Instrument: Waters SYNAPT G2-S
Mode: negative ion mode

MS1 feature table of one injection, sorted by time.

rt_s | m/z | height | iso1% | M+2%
201 | 372.167 | 4.1e2 | - | -
202 | 461.110 | 3.9e3 | 17 | -
202 | 115.003 | 1.5e3 | - | -
202 | 350.101 | 9.2e2 | - | -
202 | 505.173 | 6.4e2 | - | -
203 | 197.081 | 2.3e3 | - | -
203 | 658.210 | 1.5e3 | - | -
203 | 274.070 | 1.5e3 | - | -
203 | 509.040 | 1.3e3 | - | -
203 | 373.152 | 1.0e3 | - | -
203 | 306.008 | 8.6e2 | - | -
203 | 614.264 | 6.0e2 | - | -
203 | 195.102 | 5.1e2 | - | -
203 | 291.136 | 4.7e2 | - | -
203 | 348.149 | 2.9e2 | - | -
203 | 119.050 | 2.7e2 | - | -
203 | 316.122 | 2.5e2 | - | -
204 | 219.068 | 1.9e3 | - | -
204 | 271.155 | 1.7e3 | - | -
204 | 459.095 | 1.5e3 | - | -
204 | 237.113 | 1.5e3 | - | -
204 | 331.140 | 1.3e3 | - | -
204 | 137.097 | 1.2e3 | - | -
204 | 461.074 | 1.2e3 | 28 | -
204 | 336.039 | 9.7e2 | - | -
204 | 301.166 | 7.7e2 | - | -
204 | 441.177 | 7.6e2 | - | -
204 | 412.109 | 6.4e2 | - | -
204 | 388.178 | 4.4e2 | - | -
204 | 279.124 | 4.3e2 | - | -
204 | 447.025 | 3.4e2 | - | -
204 | 405.120 | 3.4e2 | - | -
204 | 506.202 | 2.5e2 | - | -
205 | 185.081 | 2.3e3 | - | -
205 | 273.007 | 2.2e3 | 16 | -
205 | 405.213 | 2.1e3 | 19 | -
205 | 435.224 | 1.8e3 | - | -
205 | 349.202 | 1.1e3 | - | -
205 | 383.207 | 8.6e2 | - | -
205 | 269.139 | 5.8e2 | - | -
205 | 449.204 | 5.4e2 | - | -
205 | 479.111 | 3.0e2 | - | -
206 | 247.155 | 3.9e3 | - | -
206 | 282.134 | 1.2e3 | - | -
206 | 264.124 | 8.4e2 | - | -
206 | 247.010 | 6.7e2 | - | -
206 | 317.198 | 5.9e2 | - | -
206 | 215.128 | 4.4e2 | - | -
206 | 527.050 | 4.3e2 | - | -
206 | 378.083 | 4.1e2 | - | -
206 | 241.144 | 3.4e2 | - | -
206 | 167.070 | 2.8e2 | - | -
207 | 533.167 | 2.1e3 | - | -
207 | 377.145 | 2.1e3 | - | -
207 | 186.113 | 1.5e3 | - | -
207 | 245.139 | 7.5e2 | - | -
207 | 200.093 | 6.8e2 | - | -
207 | 378.201 | 6.7e2 | - | -
207 | 202.053 | 5.4e2 | - | -
207 | 378.155 | 4.3e2 | - | -
207 | 463.126 | 3.9e2 | - | -
207 | 327.108 | 3.4e2 | - | -
207 | 787.380 | 3.4e2 | 72 | -
207 | 227.129 | 2.6e2 | - | -
207 | 257.141 | 2.6e2 | - | -
207 | 166.059 | 2.4e2 | - | -
207 | 486.122 | 2.3e2 | - | -
208 | 713.351 | 3.3e3 | - | -
208 | 265.144 | 2.4e3 | - | -
208 | 687.158 | 1.7e3 | - | -
208 | 244.082 | 1.6e3 | - | -
208 | 647.234 | 1.5e3 | 46 | -
208 | 489.105 | 1.2e3 | - | -
208 | 248.006 | 9.7e2 | - | -
208 | 313.072 | 9.0e2 | - | -
208 | 485.173 | 3.8e2 | - | -
208 | 357.152 | 2.7e2 | - | -
209 | 471.091 | 4.0e3 | 26 | -
209 | 218.997 | 3.1e3 | - | -
209 | 859.303 | 3.0e3 | - | -
209 | 751.377 | 2.8e3 | - | -
209 | 606.261 | 1.5e3 | 45 | -
209 | 735.331 | 1.3e3 | - | -
209 | 668.166 | 9.3e2 | 50 | -
209 | 487.127 | 7.4e2 | - | -
209 | 517.161 | 7.1e2 | - | -
209 | 813.371 | 7.1e2 | - | -
209 | 285.040 | 4.6e2 | - | -
209 | 318.138 | 3.3e2 | - | -
209 | 401.145 | 2.7e2 | - | -
211 | 433.114 | 3.0e3 | - | -
211 | 141.092 | 2.1e3 | - | -
211 | 465.103 | 1.3e3 | - | -
211 | 628.240 | 8.3e2 | - | -
211 | 365.089 | 7.5e2 | - | -
211 | 256.156 | 7.4e2 | - | -
211 | 207.065 | 7.1e2 | - | -
211 | 507.153 | 4.5e2 | - | -
211 | 139.113 | 3.4e2 | - | -
211 | 461.145 | 3.4e2 | - | -
